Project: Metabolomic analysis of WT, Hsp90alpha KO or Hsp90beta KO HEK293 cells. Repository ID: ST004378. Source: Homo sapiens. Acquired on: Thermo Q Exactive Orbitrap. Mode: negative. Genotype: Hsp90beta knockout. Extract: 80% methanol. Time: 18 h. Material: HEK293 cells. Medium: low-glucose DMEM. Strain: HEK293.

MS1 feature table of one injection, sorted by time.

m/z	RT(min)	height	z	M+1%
84.991	12.01	5.0e4	-	-
255.629	12.01	4.7e4	-	-
70.235	12.01	3.5e4	-	-
172.483	12.01	2.5e4	-	-
165.030	12.03	2.5e5	-	-
596.115	12.03	2.5e5	1	13
255.634	12.03	6.9e4	-	-
175.622	12.03	6.5e4	-	-
537.074	12.03	6.5e4	-	-
254.007	12.03	6.3e4	-	-
153.019	12.03	6.0e4	-	-
145.362	12.03	5.9e4	-	-
178.054	12.05	2.0e5	-	-
146.569	12.05	1.6e5	-	-
403.053	12.05	1.4e5	-	-
171.041	12.05	1.1e5	-	-
393.095	12.05	7.7e4	-	-
70.236	12.05	7.4e4	-	-
125.121	12.05	7.3e4	-	-
367.066	12.05	6.9e4	-	-
291.084	12.05	6.2e4	-	-
265.042	12.05	6.1e4	-	-
100.040	12.05	5.6e4	-	-
138.056	12.05	3.1e4	-	-
143.108	12.07	2.8e5	-	-
174.029	12.07	1.9e5	-	-
259.022	12.07	1.9e5	1	18
501.031	12.07	1.1e5	-	-
115.023	12.07	8.9e4	-	-
807.161	12.07	8.2e4	-	-
132.058	12.07	8.2e4	-	-
448.087	12.07	7.2e4	-	-
258.453	12.07	6.9e4	-	-
108.061	12.07	6.4e4	-	-
157.062	12.07	6.0e4	-	-
331.000	12.07	5.9e4	-	-
278.055	12.07	3.5e4	-	-
174.051	12.09	3.2e5	-	-
534.064	12.09	1.9e5	-	-
173.979	12.09	1.7e5	-	-
248.009	12.09	1.0e5	-	-
193.015	12.09	9.4e4	-	-
536.071	12.09	7.8e4	-	-
280.061	12.09	6.3e4	-	-
102.970	12.09	5.7e4	-	-
210.015	12.11	2.1e5	-	-
275.045	12.11	1.5e5	-	-
539.081	12.11	1.5e5	-	-
503.093	12.11	1.5e5	-	-
115.076	12.11	1.4e5	-	-
498.077	12.11	1.3e5	-	-
210.012	12.11	1.2e5	-	-
321.794	12.11	6.8e4	-	-
138.031	12.11	6.0e4	-	-
125.123	12.11	5.9e4	-	-
142.014	12.11	5.7e4	-	-
292.019	12.11	5.6e4	-	-
848.112	12.13	2.2e5	1	29
327.042	12.13	2.1e5	-	-
261.109	12.13	1.3e5	-	-
257.176	12.13	1.1e5	-	-
78.957	12.13	1.1e5	-	-
262.025	12.13	7.7e4	-	-
152.047	12.13	6.9e4	-	-
618.161	12.13	6.9e4	-	-
284.268	12.13	6.4e4	-	-
274.041	12.13	6.4e4	-	-
107.053	12.13	5.5e4	-	-
169.051	12.13	5.3e4	-	-
182.034	12.13	5.1e4	-	-
131.035	12.15	3.1e5	-	-
508.012	12.15	1.6e5	-	-
131.071	12.15	1.2e5	-	-
128.010	12.15	1.2e5	-	-
144.992	12.15	7.3e4	-	-
500.083	12.15	5.7e4	-	-
167.046	12.15	5.7e4	-	-
201.052	12.15	5.1e4	-	-
853.127	12.15	5.0e4	-	-
165.041	12.15	4.4e4	-	-
135.020	12.15	3.5e4	-	-
141.092	12.15	2.7e4	-	-
613.144	12.17	2.7e5	1	20
817.124	12.17	2.3e5	-	-
347.049	12.17	2.2e5	-	-
642.080	12.17	2.1e5	1	14
344.039	12.17	1.6e5	-	-
616.154	12.17	1.0e5	-	-
640.073	12.17	9.0e4	-	-
116.043	12.17	6.7e4	-	-
183.041	12.17	5.0e4	-	-
448.004	12.17	4.9e4	-	-
140.994	12.17	4.3e4	-	-
853.069	12.17	3.7e4	-	-
260.089	12.19	2.0e5	-	-
730.086	12.19	1.9e5	-	-
140.047	12.19	7.6e4	-	-
166.051	12.19	7.0e4	-	-
149.024	12.19	6.6e4	-	-
822.141	12.19	6.5e4	-	-
70.555	12.19	4.8e4	-	-
128.045	12.19	4.6e4	-	-
337.082	12.19	4.2e4	-	-
118.041	12.19	3.8e4	-	-
616.113	12.21	3.0e5	-	-
168.991	12.21	1.8e5	-	-
306.547	12.21	1.7e5	2	60
110.036	12.21	1.6e5	-	-
164.072	12.21	1.5e5	-	-
735.044	12.21	1.2e5	-	-
329.987	12.21	9.9e4	-	-
389.133	12.21	7.0e4	-	-
509.014	12.21	5.9e4	-	-
150.002	12.21	5.7e4	-	-
239.034	12.21	4.7e4	-	-
91.031	12.21	4.3e4	-	-
172.098	12.21	4.0e4	-	-
166.994	12.21	3.8e4	-	-
304.038	12.23	3.0e5	2	49
194.013	12.23	2.9e5	-	-
617.023	12.23	2.8e5	-	-
157.087	12.23	2.1e5	-	-
85.029	12.23	8.8e4	-	-
250.049	12.23	7.9e4	-	-
159.103	12.23	6.5e4	-	-
139.999	12.23	5.4e4	-	-
170.997	12.23	4.6e4	-	-
151.521	12.23	4.0e4	-	-
180.030	12.23	3.7e4	-	-
421.006	12.25	3.1e5	-	-
266.968	12.25	2.3e5	-	-
529.016	12.25	1.8e5	-	-
621.981	12.25	1.8e5	-	-
704.060	12.25	1.5e5	-	-
247.039	12.25	1.5e5	-	-
262.093	12.25	1.4e5	-	-
699.922	12.25	1.3e5	-	-
241.059	12.25	1.2e5	-	-
367.955	12.25	1.2e5	-	-
156.912	12.25	1.0e5	-	-
424.016	12.25	9.2e4	-	-
423.012	12.25	9.0e4	-	-
525.941	12.25	8.9e4	-	-
212.075	12.25	6.1e4	-	-
527.009	12.25	5.9e4	-	-
167.010	12.25	5.3e4	-	-
154.928	12.25	2.5e4	-	-
231.027	12.27	2.6e5	-	-
601.939	12.27	2.6e5	-	-
219.062	12.27	1.9e5	-	-
332.006	12.27	9.0e4	-	-
180.034	12.27	8.4e4	-	-
360.002	12.27	7.3e4	-	-
164.035	12.27	7.0e4	-	-
392.113	12.27	6.8e4	-	-
162.031	12.27	6.3e4	-	-
322.000	12.27	6.2e4	-	-
150.020	12.27	6.0e4	-	-
500.971	12.27	5.9e4	-	-
73.029	12.29	3.1e5	-	-
140.035	12.29	1.6e5	-	-
369.994	12.29	9.8e4	-	-
331.000	12.29	3.6e4	-	-
319.037	12.31	3.1e5	-	-
96.995	12.31	2.4e5	-	-
277.033	12.31	1.9e5	-	-
96.977	12.31	1.4e5	-	-
202.072	12.31	1.4e5	-	-
184.061	12.31	9.4e4	-	-
187.002	12.31	3.9e4	-	-
236.044	12.31	3.4e4	-	-
283.264	12.33	2.8e5	-	-
398.026	12.33	1.6e5	-	-
173.082	12.33	1.1e5	-	-
83.014	12.33	9.9e4	-	-
93.034	12.33	9.6e4	-	-
245.007	12.33	9.2e4	-	-
305.069	12.33	8.6e4	-	-
575.313	12.33	5.1e4	-	-
202.903	12.33	5.1e4	-	-
307.676	12.33	3.9e4	-	-
155.653	12.33	3.4e4	-	-
280.035	12.35	1.6e5	-	-
329.004	12.35	1.6e5	-	-
142.975	12.35	1.5e5	-	-
214.996	12.35	1.4e5	-	-
79.966	12.35	1.3e5	-	-
234.029	12.35	1.2e5	-	-
527.905	12.35	9.0e4	-	-
82.521	12.35	5.9e4	-	-
392.905	12.37	2.5e5	-	-
274.913	12.37	2.4e5	-	-
122.025	12.37	1.8e5	-	-
73.233	12.37	1.8e5	-	-
246.073	12.37	1.6e5	-	-
226.012	12.37	8.4e4	-	-
107.247	12.37	4.2e4	-	-
70.155	12.37	4.1e4	-	-
167.997	12.39	3.0e5	-	-
146.025	12.39	2.1e5	-	-
404.053	12.39	1.7e5	-	-
300.049	12.39	1.4e5	-	-
210.963	12.39	9.5e4	-	-
140.977	12.39	9.0e4	-	-
349.986	12.39	4.3e4	-	-
616.534	12.39	3.7e4	-	-
194.874	12.41	2.7e5	-	-
207.051	12.41	1.7e5	-	-
73.215	12.41	1.4e5	-	-
537.740	12.41	1.2e5	-	-
136.040	12.41	1.2e5	-	-
475.989	12.41	1.1e5	-	-
77.884	12.41	1.1e5	-	-
213.186	12.41	9.8e4	-	-
143.829	12.41	9.7e4	-	-
99.762	12.41	9.5e4	-	-
80.963	12.41	5.4e4	-	-
146.028	12.41	5.0e4	-	-
248.650	12.41	4.6e4	-	-
782.822	12.43	2.6e5	-	-
291.005	12.43	2.6e5	-	-
81.546	12.43	9.8e4	-	-
238.981	12.43	9.4e4	-	-
124.036	12.43	8.3e4	-	-
89.026	12.43	5.5e4	-	-
398.886	12.43	5.3e4	-	-
153.136	12.43	5.3e4	-	-
315.453	12.43	4.2e4	-	-
104.137	12.43	3.6e4	-	-
391.905	12.43	3.5e4	-	-
115.050	12.45	3.0e5	-	-
420.021	12.45	3.0e5	-	-
99.009	12.45	2.2e5	-	-
154.015	12.45	2.1e5	-	-
327.061	12.45	1.8e5	-	-
198.918	12.45	1.6e5	-	-
840.325	12.45	1.4e5	-	-
81.547	12.45	1.1e5	-	-
254.959	12.45	9.2e4	-	-
153.140	12.45	9.0e4	-	-
101.061	12.45	8.8e4	-	-
176.997	12.45	7.9e4	-	-
338.988	12.45	7.9e4	-	-
194.972	12.45	7.1e4	-	-
194.919	12.45	6.7e4	-	-
264.952	12.45	3.4e4	-	-
345.009	12.47	1.2e5	-	-
742.342	12.47	1.1e5	-	-
227.201	12.50	1.4e5	-	-
185.082	12.50	9.8e4	-	-
267.962	12.50	7.6e4	-	-
81.547	12.50	7.6e4	-	-
192.014	12.50	4.0e4	-	-
137.941	12.50	3.8e4	-	-
193.028	12.52	3.1e5	-	-
292.937	12.52	2.9e5	-	-
113.024	12.52	1.8e5	-	-
194.967	12.52	1.3e5	-	-
489.993	12.52	1.1e5	-	-
123.009	12.52	1.0e5	-	-
978.785	12.52	9.4e4	-	-
653.510	12.52	7.6e4	-	-
198.017	12.52	6.9e4	-	-
880.803	12.54	1.6e5	-	-
135.945	12.54	1.1e5	-	-
221.067	12.54	1.0e5	-	-
372.889	12.54	9.6e4	-	-
425.038	12.54	8.4e4	-	-
490.881	12.54	8.1e4	-	-
134.025	12.54	7.5e4	-	-
938.305	12.54	7.0e4	-	-
791.334	12.56	1.1e5	-	-
889.315	12.56	9.4e4	-	-
356.999	12.58	3.3e5	-	-
199.170	12.58	2.0e5	-	-
130.061	12.58	9.9e4	-	-
454.976	12.58	7.7e4	-	-
262.032	12.58	7.1e4	-	-
152.996	12.58	5.3e4	-	-
588.861	12.58	5.0e4	-	-
138.056	12.58	4.7e4	-	-
125.044	12.58	2.7e4	-	-
334.880	12.60	1.5e5	-	-
157.062	12.60	7.0e4	-	-
601.938	12.60	6.9e4	-	-
387.092	12.60	6.6e4	-	-
458.919	12.60	4.2e4	-	-
98.025	12.62	3.1e5	-	-
289.115	12.62	1.3e5	-	-
166.026	12.62	8.5e4	-	-
179.035	12.62	8.4e4	-	-
378.013	12.62	4.7e4	-	-
181.026	12.62	4.4e4	-	-
408.108	12.64	1.9e5	-	-
197.895	12.64	1.7e5	-	-
171.020	12.64	1.1e5	-	-
194.877	12.64	7.9e4	-	-
460.996	12.64	6.5e4	-	-
264.039	12.64	5.5e4	-	-
180.030	12.64	5.5e4	-	-
260.026	12.64	5.2e4	-	-
231.006	12.64	4.9e4	-	-
239.129	12.64	4.8e4	-	-
130.015	12.64	4.6e4	-	-
616.951	12.64	2.5e4	-	-
151.051	12.66	1.1e5	-	-
171.981	12.66	6.2e4	-	-
155.010	12.66	5.8e4	-	-
154.062	12.66	5.8e4	-	-
149.024	12.66	5.5e4	-	-
188.056	12.66	5.2e4	-	-
158.127	12.66	4.9e4	-	-
488.416	12.66	3.9e4	-	-
610.805	12.68	2.8e5	-	-
178.884	12.68	8.8e4	-	-
127.004	12.68	7.7e4	-	-
131.045	12.68	6.2e4	-	-
166.051	12.68	5.9e4	-	-
415.845	12.68	5.5e4	-	-
261.029	12.68	5.2e4	-	-
506.084	12.68	4.9e4	-	-
80.975	12.68	4.6e4	-	-
148.044	12.68	4.5e4	-	-
142.015	12.68	4.3e4	-	-
193.953	12.70	1.5e5	-	-
339.036	12.70	9.4e4	-	-
169.087	12.70	8.5e4	-	-
185.118	12.70	7.5e4	-	-
150.020	12.70	5.7e4	-	-
360.009	12.70	5.7e4	-	-
331.000	12.70	5.5e4	-	-
138.031	12.70	5.3e4	-	-
361.013	12.70	5.1e4	-	-
198.959	12.70	4.0e4	-	-
113.989	12.70	3.9e4	-	-
172.025	12.72	1.0e5	-	-
183.005	12.72	5.8e4	-	-
91.031	12.72	5.0e4	-	-
436.827	12.72	4.9e4	-	-
154.026	12.72	4.2e4	-	-
359.006	12.72	3.9e4	-	-
103.031	12.74	9.4e4	-	-
194.901	12.74	6.5e4	-	-
284.267	12.74	5.3e4	-	-
128.030	12.74	4.5e4	-	-
362.016	12.74	4.0e4	-	-
525.941	12.74	3.2e4	-	-
99.009	12.77	1.9e5	-	-
263.036	12.77	8.4e4	-	-
220.887	12.77	4.8e4	-	-
163.051	12.77	3.4e4	-	-
124.004	12.79	9.9e4	-	-
534.804	12.79	8.6e4	-	-
392.026	12.79	7.8e4	-	-
169.025	12.79	7.0e4	-	-
95.976	12.79	6.9e4	-	-
414.886	12.79	6.3e4	-	-
145.020	12.79	6.1e4	-	-
902.783	12.79	5.6e4	-	-
84.991	12.79	4.5e4	-	-
128.045	12.79	4.5e4	-	-
128.040	12.79	4.4e4	-	-
133.041	12.79	4.1e4	-	-
100.040	12.79	3.6e4	-	-
167.010	12.79	3.5e4	-	-
157.034	12.79	3.5e4	-	-
632.787	12.79	3.4e4	-	-
534.990	12.79	3.1e4	-	-
294.050	12.81	1.0e5	-	-
129.031	12.81	8.8e4	-	-
394.033	12.81	8.3e4	-	-
198.893	12.81	5.0e4	-	-
149.028	12.81	4.1e4	-	-
122.033	12.81	3.9e4	-	-
389.016	12.81	3.8e4	-	-
159.965	12.81	3.7e4	-	-
124.052	12.81	3.2e4	-	-
293.046	12.83	1.3e5	-	-
296.056	12.83	1.3e5	-	-
103.004	12.83	1.1e5	-	-
241.217	12.83	5.5e4	-	-
526.825	12.83	4.0e4	-	-
826.784	12.83	4.0e4	-	-
149.994	12.83	3.5e4	-	-
117.075	12.83	3.3e4	-	-
173.057	12.83	2.9e4	-	-
706.822	12.85	1.4e5	-	-
124.007	12.85	1.3e5	-	-
130.061	12.85	1.1e5	-	-
804.803	12.85	9.7e4	-	-
160.061	12.85	5.4e4	-	-
624.807	12.85	4.7e4	-	-
295.053	12.85	4.6e4	-	-
484.987	12.85	4.2e4	-	-
139.040	12.85	4.0e4	-	-
85.004	12.85	3.9e4	-	-
183.041	12.85	3.4e4	-	-
90.011	12.85	3.1e4	-	-
406.033	12.85	3.1e4	-	-
193.062	12.85	2.9e4	-	-
